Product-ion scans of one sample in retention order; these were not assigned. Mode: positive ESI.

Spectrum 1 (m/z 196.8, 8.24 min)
55.4 46
73.6 19
73.6 32
73.6 32
83.0 18
87.5 18
196.7 12
196.7 11
196.7 27
196.8 22
196.8 100
196.9 12
196.9 14
196.9 27

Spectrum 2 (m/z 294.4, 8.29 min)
73.6 15
83.0 6
87.5 7
196.7 10
196.8 8
196.8 34
196.9 11
202.2 15
202.2 58
202.3 14
221.6 100
294.3 10
294.4 48
294.4 8

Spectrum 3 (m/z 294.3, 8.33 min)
73.6 15
83.0 5
87.5 7
196.7 9
196.8 8
196.8 35
196.9 6
196.9 11
202.2 14
202.2 57
202.3 14
221.6 100
294.4 46
294.4 10

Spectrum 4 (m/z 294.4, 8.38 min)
73.6 6
73.6 15
83.0 5
87.5 8
196.7 10
196.8 7
196.8 33
196.9 10
202.1 14
202.2 57
202.3 15
221.6 100
294.3 9
294.3 47

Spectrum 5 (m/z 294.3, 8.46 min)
73.6 16
83.0 5
87.5 7
196.8 10
196.8 9
196.8 34
196.9 5
196.9 9
202.2 16
202.2 57
202.3 16
221.6 100
221.6 6
294.3 46

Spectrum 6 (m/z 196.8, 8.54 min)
55.4 50
73.6 36
73.6 14
83.0 21
87.5 13
87.5 19
87.5 11
184.3 9
196.7 32
196.8 20
196.8 100
196.9 13
196.9 22
196.9 31

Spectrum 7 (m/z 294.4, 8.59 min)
73.6 15
83.0 7
87.5 7
87.5 6
196.8 12
196.8 10
196.8 33
196.9 7
196.9 11
202.1 17
202.2 56
202.3 17
221.6 100
294.4 46

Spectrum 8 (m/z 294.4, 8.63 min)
73.6 16
83.0 6
87.5 8
196.8 34
196.9 9
202.2 57
221.6 100
294.4 48

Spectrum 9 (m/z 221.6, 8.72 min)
73.6 12
73.6 7
83.0 7
87.5 5
196.7 5
196.7 10
196.8 8
196.8 33
196.9 5
196.9 10
202.2 16
202.2 57
202.3 16
221.6 100

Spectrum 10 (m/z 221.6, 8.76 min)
73.6 14
73.6 6
83.0 6
87.5 7
196.7 11
196.8 9
196.8 31
196.8 5
196.9 6
196.9 11
202.2 15
202.2 58
202.3 15
221.6 100

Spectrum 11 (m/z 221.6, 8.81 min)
73.6 17
83.0 7
87.5 7
90.3 3
117.1 3
145.8 2
149.4 3
184.3 3
196.7 11
196.8 34
196.9 10
202.2 58
203.6 3
221.6 100

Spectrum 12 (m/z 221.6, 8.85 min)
62.7 3
69.2 3
73.6 12
83.0 6
87.5 8
91.0 3
125.8 3
138.0 3
184.3 3
196.8 11
196.8 34
196.9 9
202.2 60
221.6 100

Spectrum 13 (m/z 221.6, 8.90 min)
73.6 4
73.6 16
83.0 6
87.5 6
196.7 10
196.8 8
196.8 35
196.9 6
196.9 10
202.2 16
202.2 5
202.2 59
202.3 15
221.6 100

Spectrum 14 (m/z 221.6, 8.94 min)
73.6 14
73.6 4
83.0 7
87.5 7
87.5 4
196.7 11
196.8 8
196.8 32
196.9 8
196.9 10
202.2 17
202.2 57
202.3 17
221.6 100

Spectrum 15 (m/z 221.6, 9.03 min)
73.6 12
83.0 6
83.6 3
87.5 8
123.9 3
183.5 3
184.3 3
196.8 10
196.8 33
196.9 9
202.2 16
202.2 60
221.5 100
221.6 3

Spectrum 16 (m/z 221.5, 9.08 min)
73.6 15
83.0 6
87.5 7
88.5 3
118.7 3
135.8 3
140.0 3
156.7 3
196.7 4
196.8 11
196.8 33
196.9 10
202.2 55
221.5 100

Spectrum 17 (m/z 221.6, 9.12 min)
73.6 17
83.0 6
87.5 7
184.0 3
184.2 3
196.8 10
196.8 8
196.8 34
196.9 7
196.9 9
202.2 16
202.2 58
202.3 16
221.6 100

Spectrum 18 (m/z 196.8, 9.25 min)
55.4 50
73.6 36
73.6 17
83.0 16
87.5 10
87.5 18
87.5 12
184.0 11
196.8 31
196.8 25
196.8 100
196.9 13
196.9 21
196.9 29

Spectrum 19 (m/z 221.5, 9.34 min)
73.6 13
83.0 6
87.5 8
196.7 5
196.8 12
196.8 9
196.8 31
196.9 5
196.9 8
196.9 10
202.2 15
202.2 54
202.3 14
221.5 100

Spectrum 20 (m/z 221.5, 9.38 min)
73.6 15
76.3 3
83.0 5
87.5 6
90.2 3
95.6 3
184.1 3
196.8 34
196.9 9
202.2 58
218.2 3
221.5 100

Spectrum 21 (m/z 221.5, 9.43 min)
73.6 12
83.0 7
86.0 3
87.5 6
124.7 3
184.3 3
196.8 10
196.8 33
196.9 11
197.0 3
202.2 56
215.4 3
221.5 3
221.5 100

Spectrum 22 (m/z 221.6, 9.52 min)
73.6 14
83.0 7
87.5 7
87.5 3
156.3 3
173.4 4
184.1 3
196.8 10
196.8 35
196.9 9
202.2 58
208.4 3
217.8 3
221.6 100

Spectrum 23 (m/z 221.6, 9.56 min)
63.4 2
73.6 11
79.7 3
83.0 6
87.5 8
154.7 3
161.6 3
184.2 3
196.8 11
196.8 30
196.9 9
198.8 3
202.2 57
221.6 100

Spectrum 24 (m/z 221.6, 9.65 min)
73.6 19
83.0 6
87.5 4
87.5 6
184.2 4
196.8 10
196.8 10
196.8 33
196.9 7
196.9 11
202.2 17
202.2 56
202.3 16
221.6 100

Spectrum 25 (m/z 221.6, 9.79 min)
73.6 15
83.0 6
87.5 4
87.5 7
196.7 3
196.8 10
196.8 9
196.8 34
196.9 8
196.9 11
202.2 17
202.2 59
202.3 15
221.6 100

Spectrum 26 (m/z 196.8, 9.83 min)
55.4 50
73.0 10
73.6 47
83.0 19
87.5 9
87.5 19
90.2 10
196.7 11
196.8 30
196.8 31
196.8 100
196.9 10
196.9 24
196.9 26

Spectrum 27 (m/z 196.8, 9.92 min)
55.4 48
73.6 11
73.6 49
73.6 18
73.6 14
83.0 21
87.5 21
87.5 11
147.7 11
196.8 34
196.8 19
196.8 100
196.9 16
196.9 33

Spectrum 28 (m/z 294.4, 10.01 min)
83.0 5
87.5 6
196.8 9
196.8 34
196.9 10
202.2 14
202.2 57
202.3 14
221.6 100
294.4 42

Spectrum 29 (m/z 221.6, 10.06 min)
73.6 5
73.6 14
83.0 6
87.5 6
196.7 4
196.8 9
196.8 7
196.8 32
196.9 8
196.9 10
202.2 15
202.2 57
202.3 14
221.6 100

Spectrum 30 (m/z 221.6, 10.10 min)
73.6 5
73.6 16
73.6 5
83.0 7
87.5 8
196.8 12
196.8 8
196.8 34
196.9 6
196.9 12
202.2 15
202.2 57
202.3 16
221.6 100

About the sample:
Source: Actinomycetes
Study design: Actinomycete strains were extracted with different solvents and profiled by LC-MS/MS to mine peptides and other novel compounds. The design compares extracts of several strains and extraction fractions.
Dataset: T ISH SEVEN STRAIN MODELLING
Repository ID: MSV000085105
